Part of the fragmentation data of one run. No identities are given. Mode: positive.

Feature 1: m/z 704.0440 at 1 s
pic 644.0105 / 1.00
pic 645.0071 / 0.20
pic 602.0182 / 0.10
pic 622.0245 / 0.06
pic 84.9628 / 0.06
pic 462.4680 / 0.05
pic 646.0241 / 0.05

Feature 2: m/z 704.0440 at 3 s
pic 644.0094 / 1.00
pic 645.0114 / 0.18
pic 602.0123 / 0.09
pic 653.0264 / 0.06
pic 629.3162 / 0.05

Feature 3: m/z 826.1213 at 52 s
pic 622.0294 / 1.00
pic 188.0705 / 0.46
pic 623.0312 / 0.14
pic 205.0934 / 0.08
pic 189.0727 / 0.08
pic 624.0410 / 0.04
pic 146.0562 / 0.03
pic 644.0101 / 0.03
pic 621.9281 / 0.03
pic 540.0159 / 0.02

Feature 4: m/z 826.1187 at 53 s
pic 622.0302 / 1.00
pic 188.0690 / 0.45
pic 623.0290 / 0.15
pic 189.0721 / 0.10
pic 205.0967 / 0.07
pic 644.0132 / 0.05
pic 206.1015 / 0.04
pic 146.0594 / 0.03
pic 624.0283 / 0.02
pic 144.0804 / 0.02

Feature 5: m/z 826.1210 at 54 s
pic 622.0267 / 1.00
pic 188.0691 / 0.41
pic 205.0952 / 0.12
pic 623.0358 / 0.10
pic 203.0526 / 0.07
pic 146.0587 / 0.05
pic 189.0711 / 0.05
pic 540.0035 / 0.04
pic 644.0235 / 0.03
pic 644.0057 / 0.03
pic 144.0791 / 0.02
pic 621.9254 / 0.02
pic 624.0410 / 0.02

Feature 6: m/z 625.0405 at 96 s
pic 622.0287 / 1.00
pic 623.0314 / 0.34
pic 540.0066 / 0.16
pic 477.9863 / 0.06
pic 558.0149 / 0.06
pic 393.9706 / 0.05
pic 475.9939 / 0.05
pic 541.0098 / 0.05
pic 455.9848 / 0.03
pic 413.9785 / 0.03
pic 415.9737 / 0.02

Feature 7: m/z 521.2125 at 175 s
pic 310.1426 / 1.00
pic 327.1675 / 0.42
pic 328.1543 / 0.39
pic 178.0497 / 0.25
pic 311.1462 / 0.19
pic 206.0816 / 0.11
pic 223.1051 / 0.11
pic 196.0586 / 0.10
pic 195.0725 / 0.10
pic 329.1606 / 0.06
pic 345.1740 / 0.06
pic 91.0526 / 0.06
pic 150.0539 / 0.04
pic 179.0536 / 0.04

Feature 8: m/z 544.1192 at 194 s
pic 368.0873 / 1.00
pic 184.0417 / 0.46
pic 152.0695 / 0.39
pic 369.0879 / 0.21
pic 335.1117 / 0.13
pic 140.0724 / 0.10
pic 544.1219 / 0.09
pic 185.0499 / 0.09
pic 123.0617 / 0.06
pic 138.0524 / 0.06
pic 361.0181 / 0.05
pic 370.0834 / 0.05
pic 185.0118 / 0.04
pic 137.0455 / 0.03

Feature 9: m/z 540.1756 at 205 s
pic 106.0644 / 1.00
pic 333.0896 / 0.68
pic 201.0660 / 0.46
pic 259.0702 / 0.43
pic 160.0419 / 0.42
pic 178.0873 / 0.31
pic 223.1082 / 0.25
pic 206.0818 / 0.24
pic 173.0689 / 0.21
pic 200.0380 / 0.20
pic 213.0657 / 0.20
pic 264.0974 / 0.19
pic 334.0922 / 0.16
pic 233.0920 / 0.13

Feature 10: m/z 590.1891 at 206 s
pic 352.1262 / 1.00
pic 430.1034 / 0.72
pic 468.2224 / 0.49
pic 387.1612 / 0.23
pic 315.1405 / 0.19
pic 270.1222 / 0.16
pic 271.0653 / 0.15
pic 106.0638 / 0.13
pic 431.1041 / 0.12
pic 353.1269 / 0.12
pic 469.2258 / 0.10
pic 210.0545 / 0.09
pic 326.1468 / 0.09
pic 349.1154 / 0.09

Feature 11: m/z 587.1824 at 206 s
pic 352.1243 / 1.00
pic 430.1042 / 0.96
pic 468.2219 / 0.63
pic 106.0646 / 0.47
pic 349.1166 / 0.44
pic 403.1246 / 0.37
pic 333.0895 / 0.36
pic 315.1449 / 0.27
pic 387.1608 / 0.26
pic 216.0648 / 0.25
pic 389.1143 / 0.23
pic 206.0809 / 0.22
pic 270.1170 / 0.21
pic 271.0671 / 0.21

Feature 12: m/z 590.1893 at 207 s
pic 352.1266 / 1.00
pic 430.1044 / 0.90
pic 468.2228 / 0.65
pic 431.1121 / 0.27
pic 315.1444 / 0.26
pic 353.1284 / 0.23
pic 199.0470 / 0.22
pic 270.1198 / 0.22
pic 271.0674 / 0.18
pic 387.1660 / 0.18
pic 469.2167 / 0.17
pic 518.2018 / 0.15
pic 210.0543 / 0.13
pic 436.1989 / 0.12

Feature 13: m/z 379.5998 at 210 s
pic 143.0814 / 1.00
pic 160.0419 / 0.33
pic 114.0364 / 0.30
pic 151.9816 / 0.18
pic 173.0691 / 0.16
pic 115.0479 / 0.15
pic 274.0617 / 0.15
pic 132.0437 / 0.13
pic 213.0642 / 0.11
pic 144.0822 / 0.10
pic 377.1587 / 0.10
pic 336.0620 / 0.09
pic 201.0654 / 0.08
pic 241.0324 / 0.08

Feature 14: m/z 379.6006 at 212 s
pic 143.0808 / 1.00
pic 160.0422 / 0.43
pic 114.0360 / 0.27
pic 115.0481 / 0.22
pic 207.0713 / 0.12
pic 213.0632 / 0.12
pic 118.0647 / 0.12
pic 259.0702 / 0.11
pic 122.0271 / 0.10
pic 132.0414 / 0.10
pic 151.9813 / 0.09
pic 144.0816 / 0.08
pic 131.0008 / 0.07
pic 161.0729 / 0.07

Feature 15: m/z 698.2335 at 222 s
pic 143.0810 / 1.00
pic 333.0890 / 0.77
pic 160.0421 / 0.72
pic 376.0950 / 0.42
pic 538.1495 / 0.24
pic 201.0649 / 0.21
pic 259.0695 / 0.19
pic 334.0901 / 0.14
pic 377.0973 / 0.11
pic 274.1203 / 0.09
pic 132.0424 / 0.09
pic 520.1334 / 0.07
pic 144.0848 / 0.07
pic 379.1154 / 0.07

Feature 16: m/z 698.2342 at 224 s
pic 143.0804 / 1.00
pic 333.0894 / 0.69
pic 160.0428 / 0.65
pic 376.0968 / 0.34
pic 538.1445 / 0.19
pic 334.0898 / 0.14
pic 259.0698 / 0.13
pic 274.1211 / 0.13
pic 201.0666 / 0.10
pic 132.0409 / 0.09
pic 173.0728 / 0.08
pic 174.0551 / 0.08
pic 539.1408 / 0.07
pic 361.0996 / 0.06

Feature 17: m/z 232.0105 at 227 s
pic 134.0468 / 1.00
pic 149.0340 / 0.80
pic 199.0314 / 0.53
pic 200.0376 / 0.39
pic 150.0411 / 0.34
pic 184.0443 / 0.31
pic 133.0403 / 0.25
pic 232.0111 / 0.20
pic 164.0036 / 0.11
pic 135.0513 / 0.10
pic 185.0473 / 0.09
pic 201.0381 / 0.09
pic 145.0290 / 0.08
pic 136.0093 / 0.07

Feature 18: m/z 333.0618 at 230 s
pic 241.0969 / 1.00
pic 226.0711 / 0.58
pic 255.1114 / 0.38
pic 283.1071 / 0.33
pic 240.0847 / 0.26
pic 213.1010 / 0.25
pic 242.0973 / 0.17
pic 229.0991 / 0.16
pic 227.0745 / 0.12
pic 198.0763 / 0.12
pic 211.0842 / 0.10
pic 212.0940 / 0.10
pic 256.1132 / 0.09
pic 230.1031 / 0.08

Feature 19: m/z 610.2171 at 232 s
pic 143.0819 / 1.00
pic 160.0432 / 0.91
pic 333.0902 / 0.58
pic 376.0998 / 0.31
pic 201.0641 / 0.24
pic 259.0677 / 0.23
pic 132.0437 / 0.18
pic 291.1020 / 0.16
pic 114.0366 / 0.15
pic 173.0725 / 0.14
pic 289.0980 / 0.14
pic 274.1058 / 0.11
pic 287.0832 / 0.11
pic 217.0615 / 0.10

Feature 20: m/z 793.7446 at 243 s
pic 213.0858 / 1.00
pic 284.1231 / 0.50
pic 339.2020 / 0.41
pic 211.1432 / 0.33
pic 183.1486 / 0.32
pic 514.1736 / 0.27
pic 443.1426 / 0.21
pic 231.0595 / 0.20
pic 763.9323 / 0.19
pic 764.4280 / 0.19
pic 203.0622 / 0.17
pic 230.1126 / 0.16
pic 185.0904 / 0.15
pic 185.0521 / 0.14

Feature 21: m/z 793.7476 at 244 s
pic 213.0877 / 1.00
pic 284.1232 / 0.52
pic 211.1428 / 0.32
pic 339.1990 / 0.24
pic 514.1777 / 0.21
pic 183.1493 / 0.19
pic 443.1380 / 0.15
pic 763.9246 / 0.14
pic 764.4352 / 0.13
pic 340.1988 / 0.12
pic 328.1108 / 0.11
pic 185.0888 / 0.11
pic 101.0715 / 0.11
pic 230.1138 / 0.11

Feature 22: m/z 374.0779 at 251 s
pic 159.0528 / 1.00
pic 160.0429 / 0.47
pic 104.0470 / 0.36
pic 215.0454 / 0.27
pic 185.0955 / 0.26
pic 114.0370 / 0.24
pic 148.0462 / 0.13
pic 263.1443 / 0.13
pic 243.0424 / 0.13
pic 176.0785 / 0.10
pic 134.0592 / 0.09
pic 200.0414 / 0.09
pic 161.0439 / 0.09
pic 169.0430 / 0.08

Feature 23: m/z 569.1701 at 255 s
pic 165.0625 / 1.00
pic 352.1250 / 0.90
pic 430.1012 / 0.53
pic 160.0413 / 0.40
pic 143.0806 / 0.32
pic 338.0624 / 0.16
pic 201.0656 / 0.16
pic 333.0848 / 0.15
pic 217.0481 / 0.14
pic 178.0838 / 0.14
pic 358.0717 / 0.13
pic 341.1135 / 0.13
pic 162.0581 / 0.11
pic 199.0404 / 0.11

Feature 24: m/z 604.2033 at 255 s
pic 526.2252 / 1.00
pic 373.1463 / 0.41
pic 445.1676 / 0.35
pic 328.1264 / 0.33
pic 527.2337 / 0.25
pic 494.2000 / 0.24
pic 223.0681 / 0.22
pic 604.2039 / 0.21
pic 446.1732 / 0.12
pic 197.0876 / 0.12
pic 165.0619 / 0.11
pic 560.2183 / 0.11
pic 326.1475 / 0.08
pic 374.1500 / 0.08

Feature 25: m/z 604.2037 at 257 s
pic 526.2272 / 1.00
pic 373.1464 / 0.37
pic 527.2296 / 0.35
pic 445.1720 / 0.32
pic 328.1237 / 0.23
pic 223.0685 / 0.20
pic 494.1987 / 0.20
pic 604.2060 / 0.18
pic 326.1456 / 0.15
pic 446.1716 / 0.10
pic 197.0911 / 0.09
pic 560.2153 / 0.08
pic 352.1283 / 0.08
pic 299.1406 / 0.06

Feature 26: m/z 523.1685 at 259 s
pic 521.3299 / 1.00
pic 330.1091 / 0.84
pic 331.1142 / 0.29
pic 506.1430 / 0.28
pic 507.1469 / 0.18
pic 333.0878 / 0.12
pic 201.0623 / 0.11
pic 259.0685 / 0.10
pic 249.1262 / 0.09
pic 106.0643 / 0.08
pic 143.0872 / 0.08
pic 215.0882 / 0.07
pic 523.1674 / 0.06
pic 331.2231 / 0.06

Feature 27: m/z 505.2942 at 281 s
pic 505.2972 / 1.00
pic 445.2728 / 0.16
pic 246.9799 / 0.08
pic 95.0840 / 0.07
pic 105.0708 / 0.06
pic 141.0935 / 0.06
pic 173.0966 / 0.06
pic 250.1196 / 0.05

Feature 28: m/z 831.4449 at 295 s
pic 343.2087 / 1.00
pic 215.1378 / 0.31
pic 187.1425 / 0.28
pic 272.1699 / 0.15
pic 344.2127 / 0.15
pic 120.0804 / 0.12
pic 228.1308 / 0.10
pic 328.2213 / 0.10
pic 277.1159 / 0.09
pic 247.1445 / 0.09
pic 326.1865 / 0.08
pic 201.1216 / 0.08
pic 185.1631 / 0.08
pic 376.1913 / 0.08

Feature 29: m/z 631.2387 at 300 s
pic 345.1447 / 1.00
pic 381.3138 / 0.18
pic 346.1462 / 0.17
pic 241.0928 / 0.16
pic 227.0797 / 0.11
pic 269.0942 / 0.10
pic 382.3131 / 0.07
pic 287.0898 / 0.06
pic 470.2365 / 0.05
pic 230.0777 / 0.05
pic 347.1182 / 0.05
pic 259.1050 / 0.04
pic 572.1685 / 0.04
pic 228.0931 / 0.04

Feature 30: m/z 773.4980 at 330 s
pic 398.2396 / 1.00
pic 399.2455 / 0.21
pic 184.0745 / 0.11
pic 207.1125 / 0.10
pic 120.0794 / 0.09
pic 110.0695 / 0.06
pic 159.0931 / 0.05
pic 310.1833 / 0.05
pic 235.1035 / 0.05
pic 236.1093 / 0.05
pic 258.1154 / 0.04
pic 378.2700 / 0.04
pic 467.3026 / 0.04
pic 142.0672 / 0.04

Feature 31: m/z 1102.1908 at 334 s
pic 416.2126 / 1.00
pic 248.1246 / 0.56
pic 136.0742 / 0.47
pic 147.0768 / 0.33
pic 120.0807 / 0.32
pic 417.2170 / 0.25
pic 270.1428 / 0.25
pic 216.0978 / 0.24
pic 440.2116 / 0.19
pic 398.2064 / 0.16
pic 230.1145 / 0.14
pic 702.3466 / 0.14
pic 169.0954 / 0.14
pic 311.1673 / 0.12

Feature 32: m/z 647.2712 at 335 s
pic 299.1377 / 1.00
pic 647.2717 / 0.25
pic 300.1408 / 0.24
pic 441.1656 / 0.14
pic 443.1801 / 0.11
pic 301.1178 / 0.10
pic 255.1087 / 0.08
pic 286.1322 / 0.08
pic 205.0955 / 0.08
pic 329.1483 / 0.07
pic 190.0838 / 0.07
pic 327.1354 / 0.06
pic 413.1693 / 0.05
pic 271.1096 / 0.05

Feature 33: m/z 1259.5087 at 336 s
pic 416.2151 / 1.00
pic 248.1249 / 0.29
pic 440.2197 / 0.18
pic 136.0742 / 0.15
pic 120.0777 / 0.15
pic 270.1429 / 0.15
pic 398.2032 / 0.15
pic 417.2151 / 0.15
pic 249.1238 / 0.13
pic 297.1526 / 0.11
pic 230.1115 / 0.11
pic 311.1760 / 0.09
pic 147.0724 / 0.09
pic 201.1261 / 0.09

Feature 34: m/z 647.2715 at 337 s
pic 299.1379 / 1.00
pic 300.1412 / 0.21
pic 647.2743 / 0.16
pic 327.1306 / 0.15
pic 441.1606 / 0.12
pic 190.0842 / 0.10
pic 255.1126 / 0.10
pic 443.1756 / 0.09
pic 286.1273 / 0.08
pic 313.1557 / 0.07
pic 413.1774 / 0.07
pic 329.1493 / 0.07
pic 301.1325 / 0.07
pic 301.1165 / 0.07

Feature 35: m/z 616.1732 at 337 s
pic 616.1791 / 1.00
pic 557.1663 / 0.62
pic 558.1672 / 0.18
pic 614.1899 / 0.10
pic 184.0697 / 0.06
pic 540.0143 / 0.05
pic 555.1652 / 0.05
pic 556.1737 / 0.05
pic 325.1736 / 0.05
pic 598.1728 / 0.04
pic 149.1329 / 0.04

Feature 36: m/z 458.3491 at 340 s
pic 458.3472 / 1.00
pic 315.2523 / 0.47
pic 85.0272 / 0.28
pic 144.0990 / 0.15
pic 353.2637 / 0.13
pic 279.2292 / 0.13
pic 251.2409 / 0.10
pic 316.2494 / 0.09
pic 297.2417 / 0.09
pic 315.2094 / 0.09
pic 95.0823 / 0.08
pic 381.2638 / 0.08
pic 191.1753 / 0.07
pic 233.2252 / 0.07

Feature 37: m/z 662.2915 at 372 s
pic 313.1531 / 1.00
pic 314.1572 / 0.21
pic 255.1119 / 0.14
pic 455.1816 / 0.14
pic 457.1963 / 0.12
pic 341.1457 / 0.10
pic 315.1328 / 0.10
pic 190.0859 / 0.09
pic 205.0985 / 0.08
pic 662.2839 / 0.07
pic 283.1072 / 0.07
pic 427.1924 / 0.06
pic 300.1439 / 0.06
pic 340.1358 / 0.05

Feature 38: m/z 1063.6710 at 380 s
pic 520.3392 / 1.00
pic 544.3394 / 0.95
pic 184.0723 / 0.39
pic 545.3428 / 0.26
pic 1063.6720 / 0.26
pic 521.3425 / 0.25
pic 104.1063 / 0.18
pic 502.3285 / 0.05
pic 546.3448 / 0.05
pic 522.3458 / 0.04
pic 526.3284 / 0.04
pic 542.3218 / 0.04
pic 185.0757 / 0.02

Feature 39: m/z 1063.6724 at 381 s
pic 520.3389 / 1.00
pic 544.3389 / 0.93
pic 184.0723 / 0.46
pic 545.3421 / 0.26
pic 521.3423 / 0.26
pic 104.1064 / 0.23
pic 1063.6720 / 0.19
pic 502.3283 / 0.05
pic 542.3202 / 0.05
pic 526.3284 / 0.05
pic 546.3455 / 0.04
pic 522.3453 / 0.04
pic 185.0758 / 0.02
pic 483.2464 / 0.02

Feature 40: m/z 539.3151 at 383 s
pic 483.2463 / 1.00
pic 104.1063 / 0.29
pic 146.9820 / 0.25
pic 337.2701 / 0.18
pic 184.0723 / 0.16
pic 502.3250 / 0.07
pic 240.0973 / 0.06
pic 337.2007 / 0.04
pic 473.1892 / 0.04
pic 263.2388 / 0.03
pic 484.2437 / 0.03
pic 216.9739 / 0.03
pic 439.2231 / 0.03
pic 344.1964 / 0.03

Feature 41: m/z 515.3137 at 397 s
pic 459.2473 / 1.00
pic 104.1057 / 0.30
pic 313.2713 / 0.20
pic 184.0706 / 0.19
pic 478.3199 / 0.08
pic 146.9805 / 0.06
pic 86.0998 / 0.05
pic 415.2116 / 0.05
pic 181.0264 / 0.04
pic 216.9739 / 0.04
pic 140.0663 / 0.04
pic 494.1723 / 0.04
pic 240.0989 / 0.03

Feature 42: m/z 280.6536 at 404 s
pic 184.0724 / 1.00
pic 190.9625 / 0.50
pic 216.9787 / 0.46
pic 104.1062 / 0.36
pic 124.9982 / 0.19
pic 228.9771 / 0.18
pic 198.9683 / 0.17
pic 154.9423 / 0.14
pic 149.0112 / 0.14
pic 112.9893 / 0.13
pic 136.9305 / 0.13
pic 162.9450 / 0.13
pic 131.0008 / 0.12
pic 172.9504 / 0.11

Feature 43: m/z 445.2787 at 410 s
pic 195.0648 / 1.00
pic 223.0594 / 0.50
pic 169.0486 / 0.34
pic 167.0695 / 0.34
pic 151.0740 / 0.26
pic 149.0595 / 0.23
pic 241.0710 / 0.17
pic 197.0785 / 0.14
pic 141.0526 / 0.13
pic 169.0849 / 0.12
pic 121.0645 / 0.11
pic 123.0784 / 0.11
pic 196.0694 / 0.09
pic 221.0441 / 0.07

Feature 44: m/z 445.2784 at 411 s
pic 195.0635 / 1.00
pic 223.0593 / 0.54
pic 167.0687 / 0.43
pic 169.0464 / 0.42
pic 149.0598 / 0.41
pic 221.0441 / 0.38
pic 151.0736 / 0.35
pic 193.0482 / 0.25
pic 197.0769 / 0.21
pic 241.0683 / 0.19
pic 121.0636 / 0.18
pic 123.0833 / 0.17
pic 141.0545 / 0.16
pic 179.0714 / 0.14

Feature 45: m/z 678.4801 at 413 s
pic 247.2048 / 1.00
pic 291.2296 / 0.65
pic 133.0868 / 0.44
pic 184.0702 / 0.31
pic 177.1152 / 0.29
pic 678.4819 / 0.22
pic 292.2368 / 0.17
pic 165.0911 / 0.16
pic 163.1102 / 0.14
pic 89.0548 / 0.12
pic 149.0935 / 0.11
pic 209.1159 / 0.10
pic 661.4424 / 0.10
pic 245.1844 / 0.09

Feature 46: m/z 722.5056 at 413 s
pic 291.2292 / 1.00
pic 247.2018 / 0.64
pic 133.0850 / 0.45
pic 177.1102 / 0.34
pic 184.0714 / 0.30
pic 165.0872 / 0.19
pic 273.2182 / 0.18
pic 292.2308 / 0.17
pic 722.5080 / 0.14
pic 248.2043 / 0.14
pic 335.2597 / 0.12
pic 121.0618 / 0.11
pic 209.1158 / 0.11
pic 147.0804 / 0.10

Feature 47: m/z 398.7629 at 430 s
pic 337.2056 / 1.00
pic 339.2181 / 0.45
pic 338.2026 / 0.22
pic 124.9991 / 0.21
pic 184.0738 / 0.20
pic 319.1980 / 0.19
pic 163.0145 / 0.18
pic 357.2285 / 0.18
pic 313.1985 / 0.16
pic 331.2135 / 0.14
pic 264.2671 / 0.13
pic 216.9787 / 0.10
pic 86.0975 / 0.09
pic 397.2172 / 0.08

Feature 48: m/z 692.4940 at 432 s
pic 305.2475 / 1.00
pic 261.2190 / 0.62
pic 184.0742 / 0.60
pic 133.0851 / 0.43
pic 177.1112 / 0.26
pic 147.0784 / 0.18
pic 165.0923 / 0.17
pic 131.0693 / 0.14
pic 305.2078 / 0.12
pic 255.1575 / 0.11
pic 306.2491 / 0.11
pic 675.4532 / 0.11
pic 692.4883 / 0.10
pic 262.2251 / 0.10

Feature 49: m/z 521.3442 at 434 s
pic 184.0719 / 1.00
pic 104.1062 / 0.15
pic 124.9987 / 0.05
pic 506.3585 / 0.04
pic 341.3031 / 0.04
pic 258.1086 / 0.02

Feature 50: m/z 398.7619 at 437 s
pic 337.2050 / 1.00
pic 339.2160 / 0.47
pic 319.1860 / 0.23
pic 184.0708 / 0.22
pic 338.2035 / 0.16
pic 340.2249 / 0.15
pic 355.2168 / 0.15
pic 357.2245 / 0.13
pic 216.9769 / 0.11
pic 133.9726 / 0.10
pic 321.2097 / 0.10
pic 185.0722 / 0.09
pic 331.2182 / 0.09
pic 379.3119 / 0.08

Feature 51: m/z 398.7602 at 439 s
pic 337.2050 / 1.00
pic 184.0726 / 0.42
pic 339.2182 / 0.38
pic 319.1962 / 0.28
pic 163.0155 / 0.19
pic 331.2120 / 0.17
pic 125.0014 / 0.15
pic 338.2078 / 0.14
pic 216.9728 / 0.14
pic 357.2286 / 0.11
pic 340.2250 / 0.11
pic 313.2017 / 0.10
pic 166.0642 / 0.10
pic 133.9693 / 0.09

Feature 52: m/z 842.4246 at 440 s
pic 299.0605 / 1.00
pic 300.0612 / 0.33
pic 184.0720 / 0.23
pic 133.0851 / 0.19
pic 301.0585 / 0.18
pic 281.0488 / 0.14
pic 323.0966 / 0.07
pic 177.1077 / 0.05
pic 782.5650 / 0.05
pic 842.4210 / 0.05
pic 282.0541 / 0.04
pic 478.3213 / 0.04
pic 189.0899 / 0.03
pic 117.0910 / 0.03

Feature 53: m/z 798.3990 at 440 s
pic 184.0728 / 1.00
pic 299.0611 / 0.52
pic 300.0640 / 0.13
pic 301.0588 / 0.08
pic 185.0758 / 0.06
pic 133.0837 / 0.05
pic 147.0472 / 0.04
pic 281.0556 / 0.03
pic 177.1139 / 0.03
pic 145.0702 / 0.02

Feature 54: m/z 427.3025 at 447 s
pic 427.3012 / 1.00
pic 343.1942 / 0.39
pic 163.0152 / 0.28
pic 184.0765 / 0.26
pic 344.1977 / 0.19
pic 361.2000 / 0.13
pic 337.2078 / 0.13
pic 189.0000 / 0.12
pic 345.1769 / 0.08
pic 331.2218 / 0.08
pic 141.0241 / 0.08
pic 205.0202 / 0.07
pic 347.2172 / 0.06
pic 357.2346 / 0.06

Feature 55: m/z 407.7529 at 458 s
pic 184.0729 / 1.00
pic 163.0135 / 0.27
pic 335.1685 / 0.27
pic 125.0002 / 0.18
pic 264.2679 / 0.18
pic 189.0078 / 0.17
pic 185.0082 / 0.14
pic 174.9897 / 0.12
pic 181.0193 / 0.12
pic 334.1655 / 0.11
pic 164.9938 / 0.10
pic 130.9987 / 0.10
pic 203.0219 / 0.10
pic 143.0007 / 0.09

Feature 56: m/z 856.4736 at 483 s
pic 147.0462 / 1.00
pic 184.0723 / 0.65
pic 191.0729 / 0.32
pic 145.0641 / 0.20
pic 225.0406 / 0.18
pic 133.0852 / 0.17
pic 189.0938 / 0.16
pic 235.1019 / 0.16
pic 355.0697 / 0.11
pic 283.9992 / 0.11
pic 146.9803 / 0.10
pic 502.3279 / 0.09
pic 322.0137 / 0.08
pic 268.0080 / 0.07

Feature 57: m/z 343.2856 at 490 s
pic 184.0718 / 1.00
pic 264.2688 / 0.40
pic 265.2722 / 0.14
pic 124.9985 / 0.11
pic 82.0682 / 0.08
pic 86.0950 / 0.07
pic 185.0789 / 0.07
pic 147.1217 / 0.04
pic 114.0154 / 0.04

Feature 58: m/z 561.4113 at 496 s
pic 561.4141 / 1.00
pic 184.0714 / 0.15
pic 506.3597 / 0.10
pic 543.4047 / 0.08
pic 507.3727 / 0.06
pic 184.0484 / 0.06
pic 247.0788 / 0.06
pic 101.0619 / 0.06
pic 283.1927 / 0.06
pic 189.1573 / 0.05
pic 445.2764 / 0.05
pic 559.3812 / 0.05
pic 305.0646 / 0.05
pic 522.2341 / 0.05

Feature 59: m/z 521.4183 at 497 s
pic 184.0715 / 1.00
pic 251.1258 / 0.49
pic 167.0695 / 0.46
pic 467.2585 / 0.42
pic 195.0663 / 0.42
pic 213.0714 / 0.29
pic 223.1320 / 0.25
pic 151.0713 / 0.22
pic 465.2473 / 0.21
pic 223.0568 / 0.21
pic 252.1308 / 0.19
pic 264.2672 / 0.19
pic 241.0688 / 0.18
pic 169.0486 / 0.17

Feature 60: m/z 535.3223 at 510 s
pic 535.3205 / 1.00
pic 363.1663 / 0.10
pic 479.2607 / 0.09
pic 184.0704 / 0.06
pic 93.0682 / 0.05
pic 287.2275 / 0.05
pic 300.3056 / 0.05
pic 299.3017 / 0.05
pic 282.2767 / 0.04

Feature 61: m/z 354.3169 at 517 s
pic 184.0719 / 1.00
pic 264.2682 / 0.33
pic 125.0000 / 0.23
pic 98.9866 / 0.10
pic 262.2514 / 0.07
pic 184.0448 / 0.07
pic 236.2354 / 0.07
pic 166.0305 / 0.04
pic 248.2198 / 0.04
pic 256.2534 / 0.04
pic 172.9767 / 0.04

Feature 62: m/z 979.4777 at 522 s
pic 979.4785 / 1.00
pic 184.0692 / 0.23
pic 147.0445 / 0.16
pic 191.0730 / 0.10
pic 235.0991 / 0.08
pic 192.0712 / 0.07
pic 190.0935 / 0.06
pic 148.0479 / 0.06
pic 177.1105 / 0.05
pic 189.0907 / 0.05
pic 478.3213 / 0.05
pic 577.5034 / 0.05
pic 133.0846 / 0.04
pic 77.0022 / 0.04

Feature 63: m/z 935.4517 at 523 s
pic 935.4457 / 1.00
pic 305.9822 / 0.20
pic 147.0482 / 0.15
pic 184.0740 / 0.10
pic 191.0743 / 0.10
pic 283.9976 / 0.07
pic 189.0957 / 0.06
pic 190.0979 / 0.05
pic 306.9783 / 0.05
pic 145.0658 / 0.05
pic 307.9757 / 0.05
pic 233.1199 / 0.04
pic 177.1103 / 0.04
pic 301.0497 / 0.04

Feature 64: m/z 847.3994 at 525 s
pic 184.0724 / 1.00
pic 847.3992 / 0.54
pic 185.0761 / 0.05
pic 191.0764 / 0.04
pic 283.9944 / 0.03
pic 147.0448 / 0.03
pic 89.0593 / 0.02
pic 145.0654 / 0.02

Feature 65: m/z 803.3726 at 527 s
pic 184.0723 / 1.00
pic 146.9811 / 0.19
pic 621.4823 / 0.16
pic 745.4766 / 0.10
pic 803.3736 / 0.08
pic 622.4870 / 0.07
pic 185.0747 / 0.05
pic 623.4976 / 0.04
pic 746.4881 / 0.04
pic 599.5002 / 0.04
pic 283.9970 / 0.04
pic 747.4944 / 0.03

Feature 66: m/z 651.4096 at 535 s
pic 651.4048 / 1.00
pic 649.3863 / 0.11
pic 184.0730 / 0.10
pic 595.3425 / 0.07
pic 596.3406 / 0.02
pic 522.2767 / 0.02
pic 475.2336 / 0.02
pic 371.1853 / 0.02
pic 87.0464 / 0.02
pic 291.0760 / 0.02

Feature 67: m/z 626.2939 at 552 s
pic 623.0320 / 1.00
pic 624.0332 / 0.32
pic 541.0149 / 0.11
pic 539.9940 / 0.08
pic 622.9478 / 0.08
pic 478.9907 / 0.06
pic 622.0305 / 0.06
pic 456.9789 / 0.05
pic 177.1073 / 0.05
pic 245.9375 / 0.05
pic 199.0924 / 0.04
pic 133.0813 / 0.04
pic 126.0572 / 0.04
pic 331.9540 / 0.04

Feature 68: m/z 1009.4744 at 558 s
pic 1009.4684 / 1.00
pic 147.0455 / 0.19
pic 191.0729 / 0.11
pic 189.0923 / 0.07
pic 184.0723 / 0.06
pic 405.9008 / 0.05
pic 192.0714 / 0.05
pic 133.0875 / 0.05
pic 206.0533 / 0.04
pic 195.0504 / 0.03
pic 177.1057 / 0.03
pic 227.0222 / 0.03
pic 406.8925 / 0.03
pic 165.0549 / 0.03

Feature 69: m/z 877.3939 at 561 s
pic 184.0730 / 1.00
pic 877.3914 / 0.45
pic 147.0490 / 0.12
pic 305.9752 / 0.07
pic 185.0756 / 0.05
pic 145.0662 / 0.04
pic 191.0699 / 0.04
pic 166.0903 / 0.03
pic 299.0574 / 0.03
pic 235.0965 / 0.03
pic 268.0010 / 0.03
pic 177.1083 / 0.03
pic 89.0589 / 0.03
pic 133.0842 / 0.03

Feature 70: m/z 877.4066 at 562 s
pic 184.0727 / 1.00
pic 877.4059 / 0.19
pic 147.0444 / 0.12
pic 133.0848 / 0.09
pic 305.9753 / 0.07
pic 177.1118 / 0.06
pic 191.0717 / 0.06
pic 185.0758 / 0.05
pic 145.0665 / 0.05
pic 195.0501 / 0.04
pic 146.0695 / 0.03
pic 225.0408 / 0.03
pic 251.0576 / 0.03
pic 124.9983 / 0.03

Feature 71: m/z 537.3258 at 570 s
pic 365.1658 / 1.00
pic 253.0427 / 0.84
pic 309.1045 / 0.81
pic 282.2789 / 0.40
pic 366.1702 / 0.19
pic 499.2790 / 0.16
pic 310.1069 / 0.15
pic 421.2318 / 0.12
pic 271.0511 / 0.10
pic 254.0451 / 0.09
pic 383.1759 / 0.06
pic 327.1135 / 0.06
pic 281.2943 / 0.06
pic 91.0552 / 0.06

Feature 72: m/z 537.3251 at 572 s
pic 309.1025 / 1.00
pic 253.0410 / 0.97
pic 365.1656 / 0.69
pic 282.2786 / 0.67
pic 310.1101 / 0.21
pic 271.0483 / 0.12
pic 327.1188 / 0.11
pic 366.1646 / 0.11
pic 281.2996 / 0.11
pic 422.2413 / 0.10
pic 251.0477 / 0.09
pic 499.2574 / 0.09
pic 283.2739 / 0.09
pic 254.0485 / 0.09

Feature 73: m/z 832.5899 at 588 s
pic 184.0726 / 1.00
pic 146.9810 / 0.14
pic 649.5190 / 0.10
pic 773.5120 / 0.10
pic 832.5873 / 0.05
pic 147.0478 / 0.03
pic 650.5219 / 0.03
pic 627.5330 / 0.02
pic 651.5345 / 0.02
pic 774.6119 / 0.02
pic 146.9585 / 0.02
pic 650.5626 / 0.02
pic 341.3106 / 0.02
pic 774.5203 / 0.02

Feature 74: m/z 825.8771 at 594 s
pic 184.0728 / 1.00
pic 825.8768 / 0.27
pic 147.0445 / 0.20
pic 191.0745 / 0.19
pic 185.0742 / 0.10
pic 133.0838 / 0.09
pic 177.1108 / 0.08
pic 124.9961 / 0.06
pic 189.0958 / 0.06
pic 148.0486 / 0.06
pic 569.3123 / 0.05
pic 149.0443 / 0.05
pic 169.0316 / 0.05
pic 145.0660 / 0.04

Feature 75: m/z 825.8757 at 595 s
pic 184.0717 / 1.00
pic 825.8838 / 0.25
pic 147.0453 / 0.21
pic 133.0850 / 0.08
pic 189.0952 / 0.07
pic 613.3423 / 0.06
pic 419.2377 / 0.06
pic 145.0659 / 0.06
pic 167.0580 / 0.05
pic 225.0424 / 0.05
pic 300.0642 / 0.05
pic 148.0478 / 0.05
pic 299.0598 / 0.05
pic 305.9747 / 0.04

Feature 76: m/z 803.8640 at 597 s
pic 184.0724 / 1.00
pic 147.0470 / 0.15
pic 623.4953 / 0.13
pic 146.9800 / 0.10
pic 803.8683 / 0.10
pic 745.4728 / 0.08
pic 191.0783 / 0.07
pic 747.4999 / 0.07
pic 621.4974 / 0.05
pic 133.0856 / 0.05
pic 177.1128 / 0.05
pic 145.0640 / 0.04
pic 164.9891 / 0.04
pic 299.0642 / 0.04

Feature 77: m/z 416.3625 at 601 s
pic 151.0748 / 1.00
pic 191.1064 / 0.17
pic 150.0667 / 0.13
pic 152.0808 / 0.11
pic 164.0825 / 0.06
pic 177.0943 / 0.05
pic 123.0818 / 0.04
pic 95.0825 / 0.03

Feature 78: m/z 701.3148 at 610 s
pic 184.0721 / 1.00
pic 701.3173 / 0.13
pic 185.0809 / 0.07
pic 603.5712 / 0.06
pic 178.1187 / 0.05
pic 210.1147 / 0.05
pic 371.1635 / 0.05

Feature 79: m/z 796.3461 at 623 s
pic 184.0721 / 1.00
pic 796.3508 / 0.15
pic 500.5127 / 0.11
pic 185.0757 / 0.08
pic 146.9777 / 0.06
pic 123.0440 / 0.06
pic 525.3065 / 0.06
pic 164.0072 / 0.05
pic 184.0321 / 0.05
pic 89.0650 / 0.04

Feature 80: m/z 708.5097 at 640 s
pic 551.3260 / 1.00
pic 607.3859 / 0.90
pic 495.2645 / 0.85
pic 552.3315 / 0.49
pic 663.4496 / 0.29
pic 608.3940 / 0.29
pic 664.4573 / 0.22
pic 496.2655 / 0.21
pic 439.2041 / 0.14
pic 609.4103 / 0.09
pic 497.2680 / 0.08
pic 441.2023 / 0.06
pic 554.3272 / 0.06
pic 440.2043 / 0.05

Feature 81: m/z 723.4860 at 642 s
pic 685.4348 / 1.00
pic 495.2629 / 0.42
pic 551.3272 / 0.38
pic 607.3925 / 0.36
pic 686.4390 / 0.20
pic 552.3304 / 0.20
pic 663.4546 / 0.19
pic 608.3924 / 0.13
pic 439.2034 / 0.12
pic 496.2672 / 0.09
pic 664.4559 / 0.08
pic 609.4038 / 0.03
pic 497.2680 / 0.03
pic 553.3324 / 0.03

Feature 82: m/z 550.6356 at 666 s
pic 550.6282 / 1.00
pic 264.2665 / 0.12
pic 265.2753 / 0.09
pic 203.0225 / 0.04

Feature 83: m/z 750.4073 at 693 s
pic 709.3808 / 1.00
pic 710.3849 / 0.38
pic 711.3792 / 0.35
pic 712.3865 / 0.12
pic 695.3608 / 0.03
pic 750.4003 / 0.03
pic 184.0751 / 0.03
pic 713.3903 / 0.02
pic 693.3696 / 0.02
pic 709.2397 / 0.02

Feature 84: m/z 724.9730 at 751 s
pic 701.9557 / 1.00
pic 703.9557 / 0.38
pic 683.9440 / 0.25
pic 582.0132 / 0.17
pic 711.9530 / 0.12
pic 681.9438 / 0.09
pic 702.9614 / 0.09
pic 685.9473 / 0.09
pic 602.0119 / 0.07
pic 704.9500 / 0.05
pic 713.9432 / 0.05
pic 637.9478 / 0.05
pic 663.9460 / 0.04
pic 622.0236 / 0.04

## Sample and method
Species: Homo sapiens
Mass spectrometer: maXis
Material: plasma
Project: S aureus infection biomarkers
Accession: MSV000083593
